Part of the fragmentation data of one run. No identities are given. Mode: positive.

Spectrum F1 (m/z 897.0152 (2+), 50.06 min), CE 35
668.829 4
718.523 23
725.604 17
766.155 5
775.027 100
781.827 5
817.451 3
822.511 4
831.694 75
1449.805 9
1450.873 4
1548.807 3

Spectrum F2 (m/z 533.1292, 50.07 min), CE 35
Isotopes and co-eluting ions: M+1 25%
271.178 100
515.170 4

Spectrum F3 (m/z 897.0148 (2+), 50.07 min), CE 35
606.272 3
632.324 4
661.963 4
668.811 6
718.338 25
725.400 19
727.336 3
760.913 3
765.678 3
774.886 100
775.649 6
781.774 4
817.500 3
831.430 75
1223.652 3
1336.378 4
1449.754 9
1548.863 5
1760.440 6

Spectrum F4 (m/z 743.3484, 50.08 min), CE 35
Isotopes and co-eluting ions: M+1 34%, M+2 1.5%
253.310 17
381.091 8
387.110 16
415.013 7
464.445 11
482.058 8
497.373 8
513.460 16
525.295 16
533.391 13
560.576 5
575.602 14
589.497 5
592.959 9
594.547 16
612.071 22
612.773 16
626.713 9
636.502 16
647.724 14
658.419 7
668.579 14
679.252 8
687.688 27
696.469 6
698.391 9
725.016 100
725.681 6

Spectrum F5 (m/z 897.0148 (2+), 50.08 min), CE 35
669.036 7
718.537 29
725.614 19
760.951 3
766.052 3
775.059 100
782.462 4
817.684 5
831.601 83
1449.754 8
1450.751 5
1548.902 4

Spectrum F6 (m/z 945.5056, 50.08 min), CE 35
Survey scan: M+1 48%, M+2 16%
421.423 73
439.498 90
457.110 63
527.024 22
553.388 17
588.373 39
589.514 16
597.272 52
615.396 96
629.378 16
683.417 20
717.243 20
729.081 38
758.563 17
764.654 34
765.272 16
771.358 20
780.429 23
784.494 18
796.471 19
814.602 30
826.245 17
853.837 31
855.044 16
879.831 47
882.645 24
886.387 16
891.292 20
892.468 20
899.466 22
900.946 34
924.119 15
927.465 100
928.570 51
930.039 42
931.740 17

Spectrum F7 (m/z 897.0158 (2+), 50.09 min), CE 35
370.019 7
372.445 8
550.427 6
592.250 7
632.414 13
668.871 8
713.454 7
718.282 18
725.004 6
731.419 16
735.974 20
748.279 8
749.415 5
761.121 8
763.285 9
764.107 5
765.434 11
774.936 100
781.994 8
817.498 10
818.622 7
831.490 71
838.271 8
860.256 6
865.511 10
874.321 7
878.531 15
888.657 7
945.704 7
998.091 5
1164.137 5
1336.758 5
1435.698 5
1752.763 23
1758.914 10
1768.589 9

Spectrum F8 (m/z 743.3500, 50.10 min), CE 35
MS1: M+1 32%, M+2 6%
413.335 23
446.957 20
453.208 24
464.358 30
467.270 16
481.227 40
499.469 18
509.288 37
512.508 13
524.458 15
538.470 15
549.826 14
559.344 15
561.095 15
566.331 15
577.204 28
578.380 35
584.412 17
593.344 38
594.294 43
597.102 15
611.276 75
612.382 79
626.121 23
626.936 14
637.098 19
660.893 14
667.792 17
678.141 19
682.352 18
699.382 57
705.590 17
720.130 23
725.438 100
726.622 21
731.666 17

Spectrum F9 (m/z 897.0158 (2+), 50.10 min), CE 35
669.405 3
718.649 20
725.648 15
766.223 4
775.287 100
782.229 5
831.725 71
832.550 6
1337.676 3
1449.779 6
1450.842 6
1549.764 3

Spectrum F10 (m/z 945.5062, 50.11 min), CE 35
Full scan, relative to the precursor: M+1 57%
468.314 27
532.306 39
575.184 31
596.284 30
597.372 36
618.444 28
633.063 28
666.504 29
704.660 28
729.360 37
733.674 28
740.321 38
742.313 30
747.454 45
762.105 100
767.369 61
774.625 48
797.907 61
800.581 29
802.712 71
814.631 50
836.190 29
863.026 32
872.126 32
879.180 39
880.203 68
885.405 33
886.744 35
887.720 53
888.436 90
900.261 55
909.750 59
913.969 50
927.447 60
935.046 63
936.606 32

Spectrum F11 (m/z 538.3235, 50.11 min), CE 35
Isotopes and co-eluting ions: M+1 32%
197.162 8
328.246 100
379.118 6
407.226 47
519.724 5
520.395 13

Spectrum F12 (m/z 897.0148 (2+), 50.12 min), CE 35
662.110 4
669.134 5
718.587 23
725.614 19
761.144 4
766.425 3
775.152 100
776.023 6
782.239 4
831.717 89
1449.742 7
1450.773 6
1548.758 3
1549.804 3

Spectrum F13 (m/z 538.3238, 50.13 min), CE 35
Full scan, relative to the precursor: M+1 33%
196.973 8
328.223 100
379.150 7
407.214 46
520.320 15

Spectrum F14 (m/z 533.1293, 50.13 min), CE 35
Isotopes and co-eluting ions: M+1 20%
271.110 100
272.189 29
515.133 4

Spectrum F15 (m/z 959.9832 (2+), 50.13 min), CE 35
569.510 6
583.289 9
586.251 8
701.457 13
760.434 6
795.997 7
813.435 11
823.481 7
828.811 12
832.718 13
840.399 68
871.410 7
930.660 6
941.557 11
942.557 34
998.350 7
1050.428 6
1060.169 9
1079.531 100
1088.325 6
1104.474 7
1114.157 7
1124.593 10
1146.287 7
1147.913 7
1190.894 10
1192.507 9
1232.853 6
1257.669 8
1309.458 7
1484.702 6
1823.123 8
1844.249 26
1848.020 16
1856.977 8
1877.398 10

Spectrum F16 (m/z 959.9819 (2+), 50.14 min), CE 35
725.440 4
813.418 3
838.068 3
844.374 6
941.511 5
943.724 4
985.505 4
1134.214 3
1159.551 3
1387.046 3
1611.311 5
1730.203 3
1754.006 6
1802.985 7
1807.200 9
1818.910 21
1836.645 3
1840.850 6
1843.456 4
1856.999 100
1864.972 7
1879.228 5
1880.017 13
1882.641 7
1899.895 21
1912.422 22
1914.164 5

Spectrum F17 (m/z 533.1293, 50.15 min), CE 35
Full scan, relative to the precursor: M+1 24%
271.098 100
272.123 16
515.130 4

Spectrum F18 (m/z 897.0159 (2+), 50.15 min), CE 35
669.099 4
718.616 22
725.734 15
766.256 3
775.216 100
831.739 78
1449.765 4
1450.728 5

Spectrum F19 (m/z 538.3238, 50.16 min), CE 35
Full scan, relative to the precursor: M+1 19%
196.994 7
328.211 100
379.189 4
407.135 43
520.170 14

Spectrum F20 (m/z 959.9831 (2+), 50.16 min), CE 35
432.975 3
549.412 4
572.609 3
603.261 3
728.235 3
746.215 5
773.575 6
805.380 6
813.649 6
847.460 8
876.558 5
925.443 11
942.436 9
1025.692 3
1063.843 4
1085.771 6
1495.895 4
1724.962 4
1798.498 100
1847.089 12
1856.847 7
1873.508 4
1876.365 9
1883.708 20
1886.162 13
1887.119 63
1893.337 16
1894.138 19
1906.822 5
1908.870 96

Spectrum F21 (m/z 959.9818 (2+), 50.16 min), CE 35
463.057 4
553.188 4
561.725 4
582.885 3
606.302 5
719.461 4
760.733 4
843.949 6
845.087 3
859.828 4
893.401 4
944.187 8
1605.031 3
1696.624 8
1771.808 4
1779.265 6
1784.906 17
1797.936 5
1838.241 25
1844.857 5
1857.026 100
1864.527 12
1866.627 54
1869.090 6
1879.568 14
1891.446 9
1892.254 12
1896.513 7
1910.801 11
1916.366 5

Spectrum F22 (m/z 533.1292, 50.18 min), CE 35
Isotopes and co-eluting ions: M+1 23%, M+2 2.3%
271.079 100
272.122 14
515.111 4

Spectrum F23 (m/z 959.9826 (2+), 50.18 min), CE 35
642.421 10
743.552 12
770.473 17
776.301 10
778.392 14
788.169 12
794.398 18
812.697 12
828.227 20
840.300 18
843.928 28
844.640 36
845.896 14
873.350 15
879.132 14
884.584 15
893.719 100
894.693 27
897.515 20
900.442 26
915.786 13
939.152 12
941.623 54
942.638 24
1031.308 13
1077.718 16
1082.810 12
1108.787 10
1142.348 14
1210.677 11
1308.942 11
1824.048 46
1838.417 59
1898.685 14
1914.874 32
1919.154 29

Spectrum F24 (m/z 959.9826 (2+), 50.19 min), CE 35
727.384 5
729.523 5
778.452 5
794.493 3
813.452 5
823.247 15
832.180 3
840.385 75
844.724 7
845.762 3
853.704 4
894.237 10
921.512 5
941.469 5
942.405 13
943.684 5
1079.548 100
1190.636 4
1192.527 7
1818.908 5
1833.306 33
1854.311 10
1855.731 5
1868.816 7
1901.291 4
1905.786 20

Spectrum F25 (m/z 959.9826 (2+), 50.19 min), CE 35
527.189 5
655.572 5
698.378 7
717.144 6
726.841 6
793.586 5
795.527 5
800.547 5
814.336 8
830.300 6
840.322 7
845.451 7
873.673 6
923.578 6
942.549 11
943.287 11
1080.611 8
1092.191 5
1178.018 5
1182.261 7
1185.219 5
1236.577 9
1262.066 6
1429.713 6
1477.126 5
1738.959 35
1803.302 9
1820.214 8
1837.465 6
1841.139 17
1851.247 22
1870.077 7
1882.123 7
1894.897 44
1913.210 100
1914.347 7

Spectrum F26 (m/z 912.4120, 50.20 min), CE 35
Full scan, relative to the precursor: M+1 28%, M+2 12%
499.353 6
501.227 4
555.492 3
572.433 6
575.321 5
600.336 43
685.303 5
703.381 14
713.471 6
731.318 100
756.394 5
876.424 3
894.348 15

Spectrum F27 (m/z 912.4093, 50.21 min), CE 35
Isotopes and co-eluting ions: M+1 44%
373.280 4
386.191 4
414.225 3
499.195 4
501.392 5
572.380 10
575.019 3
600.379 41
632.091 5
638.263 4
685.228 7
686.352 3
703.320 12
713.323 3
731.319 100
756.259 4
894.420 15

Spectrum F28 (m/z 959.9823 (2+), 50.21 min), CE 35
727.253 7
729.345 4
744.439 4
795.404 4
814.405 10
823.426 16
824.488 6
829.234 9
840.410 100
841.456 40
845.212 5
876.793 4
884.268 4
909.535 4
916.873 4
935.538 4
942.350 14
943.331 5
1050.495 4
1061.623 6
1062.487 6
1079.490 96
1080.596 59
1175.334 4
1176.422 4
1182.168 9
1191.599 5
1192.578 6
1193.717 8
1236.471 8
1793.005 4
1830.389 16
1844.253 6
1893.332 45
1911.066 11
1916.891 36

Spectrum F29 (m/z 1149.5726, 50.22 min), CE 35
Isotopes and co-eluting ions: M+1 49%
332.303 12
491.716 14
559.674 18
595.341 31
599.483 11
675.187 13
703.267 13
718.966 20
742.622 20
756.295 19
767.499 23
774.318 25
816.419 21
824.222 39
835.473 31
841.628 12
862.759 13
871.542 17
873.958 28
901.504 30
932.387 17
952.701 13
994.391 21
1017.022 100
1027.452 12
1033.407 15
1052.502 38
1059.403 69
1076.151 23
1077.978 24
1091.840 30
1114.678 13
1120.447 18
1130.659 22
1131.779 70
1132.843 41

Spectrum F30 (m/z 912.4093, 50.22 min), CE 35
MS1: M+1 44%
499.127 6
500.310 4
501.329 4
502.319 6
556.446 4
572.358 8
573.381 7
576.144 4
600.300 20
601.337 29
633.210 4
685.205 6
686.249 5
687.376 3
703.278 5
704.366 15
714.284 4
731.320 44
732.305 100
757.146 5
894.482 4
895.461 16

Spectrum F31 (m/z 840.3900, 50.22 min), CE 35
374.246 9
431.138 4
436.134 6
503.284 5
532.247 4
550.374 30
560.382 11
578.292 100
821.584 3
822.478 5

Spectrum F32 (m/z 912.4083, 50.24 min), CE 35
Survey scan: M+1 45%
414.214 3
499.297 7
501.199 6
555.287 4
572.401 9
600.268 35
632.254 4
655.291 3
685.260 8
686.266 4
703.325 12
713.359 6
731.294 100
894.406 11

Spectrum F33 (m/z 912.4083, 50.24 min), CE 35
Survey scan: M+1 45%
414.226 4
499.271 5
500.342 4
501.357 4
556.114 6
572.393 6
573.318 11
576.183 5
600.329 22
601.265 37
656.168 4
685.327 8
686.338 10
687.220 6
703.405 9
704.344 13
714.165 8
731.290 51
732.286 100
895.332 18

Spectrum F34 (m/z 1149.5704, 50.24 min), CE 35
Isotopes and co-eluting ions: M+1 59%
374.096 12
583.412 12
663.190 13
670.336 12
677.750 28
680.619 48
685.481 26
698.272 20
701.502 24
702.670 11
717.845 14
722.371 15
737.321 33
797.694 14
809.724 38
875.680 13
921.213 23
948.189 12
964.962 23
974.467 17
979.643 29
1000.030 31
1002.483 12
1011.038 44
1017.607 12
1034.901 13
1070.929 100
1084.238 21
1089.707 20
1093.477 25
1094.153 78
1118.472 17
1130.653 17
1131.680 34
1132.687 15
1138.037 28

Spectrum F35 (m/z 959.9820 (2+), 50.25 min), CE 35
557.138 24
616.413 29
713.256 20
767.681 25
814.290 36
828.882 27
829.607 19
841.173 29
845.504 46
909.940 18
935.763 19
942.515 31
944.581 18
1051.258 41
1059.812 23
1079.866 28
1080.678 20
1082.869 17
1223.078 31
1293.313 21
1444.383 18
1729.382 83
1813.749 50
1844.092 21
1849.548 20
1861.883 20
1867.003 33
1867.858 100
1868.885 25
1869.654 19
1885.600 85
1888.138 59
1889.246 25
1902.925 35
1908.860 75
1917.542 61

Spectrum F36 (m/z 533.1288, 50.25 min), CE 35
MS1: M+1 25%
271.090 88
272.081 100
273.073 43
516.173 6
517.095 5

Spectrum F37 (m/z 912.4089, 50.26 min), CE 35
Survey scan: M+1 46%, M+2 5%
318.040 3
414.217 4
499.292 7
500.244 5
501.260 4
555.294 4
556.376 4
572.285 12
573.395 5
575.160 4
600.309 50
601.341 26
632.298 4
685.202 9
686.269 7
703.322 14
704.420 12
713.408 4
714.461 4
731.290 100
732.289 75
756.088 4
757.264 3
866.350 4
867.469 3
894.378 10
895.380 11

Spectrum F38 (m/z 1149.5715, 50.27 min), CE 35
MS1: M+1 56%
805.069 20
806.394 21
837.564 20
887.416 27
888.481 29
901.941 24
905.656 23
930.418 23
947.696 48
969.481 45
970.446 35
973.767 21
979.320 49
984.314 25
999.929 34
1000.912 29
1009.974 23
1016.283 31
1017.417 30
1025.689 57
1027.374 29
1030.684 28
1035.627 53
1044.213 42
1053.603 23
1064.979 24
1087.637 23
1089.823 39
1090.530 20
1092.040 28
1112.385 21
1116.720 25
1118.841 35
1130.673 100
1131.559 56
1134.326 28

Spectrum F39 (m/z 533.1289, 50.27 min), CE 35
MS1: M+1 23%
271.094 84
272.078 100
273.065 50
516.163 5
517.243 6

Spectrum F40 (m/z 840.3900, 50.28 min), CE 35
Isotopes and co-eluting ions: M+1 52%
374.206 7
431.285 5
476.269 4
503.189 6
532.189 5
550.405 26
560.372 12
578.369 100
675.269 8
708.492 5
822.280 4
823.413 9

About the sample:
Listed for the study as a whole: food metagenome, blank sample
Mass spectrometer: LTQ-FT (Thermo Fisher Scientific)
Sample: organism: food metagenome; food: Natto
Data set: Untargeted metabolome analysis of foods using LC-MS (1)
